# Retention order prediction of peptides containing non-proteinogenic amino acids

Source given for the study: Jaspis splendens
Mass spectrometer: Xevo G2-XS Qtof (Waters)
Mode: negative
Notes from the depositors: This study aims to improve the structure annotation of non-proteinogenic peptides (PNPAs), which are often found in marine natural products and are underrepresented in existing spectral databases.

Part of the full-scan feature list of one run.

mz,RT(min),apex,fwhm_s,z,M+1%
311.163,9.46,3.0e2,1,-,-
195.812,9.47,4.9e2,2,-,-
100.936,9.47,4.9e2,1,-,-
134.896,9.48,3.1e2,1,1,16
197.808,9.48,4.5e2,2,-,-
325.191,9.48,3.4e2,1,-,-
117.932,9.48,3.3e2,1,-,-
339.199,9.49,2.9e2,1,-,-
325.186,9.50,3.4e2,1,-,-
311.164,9.50,2.9e2,1,-,-
195.811,9.50,3.5e2,1,-,-
100.929,9.51,4.2e2,1,-,-
102.933,9.51,2.7e2,1,-,-
197.809,9.51,5.9e2,1,-,-
339.198,9.51,2.9e2,1,-,-
195.808,9.52,3.0e2,1,-,-
199.806,9.52,2.9e2,1,-,-
311.168,9.53,3.9e2,2,-,-
117.928,9.53,3.9e2,1,-,-
269.209,9.53,2.8e2,0,-,-
325.188,9.54,4.6e2,2,-,-
325.184,9.54,3.9e2,1,-,-
195.807,9.55,3.1e2,1,-,-
339.206,9.56,2.4e2,3,-,-
117.930,9.56,3.0e2,3,-,-
311.164,9.57,3.5e2,2,-,-
195.812,9.58,4.9e2,2,-,-
197.806,9.58,4.9e2,5,-,-
134.893,9.58,3.7e2,1,-,-
339.205,9.60,2.5e2,1,-,-
311.173,9.60,3.6e2,1,-,-
325.183,9.60,3.5e2,0,-,-
136.895,9.61,2.5e2,1,-,-
199.804,9.62,3.4e2,2,-,-
339.207,9.63,3.8e2,1,-,-
197.808,9.63,6.4e2,4,-,-
311.168,9.64,3.4e2,2,-,-
134.894,9.64,2.6e2,1,-,-
176.848,9.65,2.6e2,1,-,-
99.929,9.65,2.5e2,1,-,-
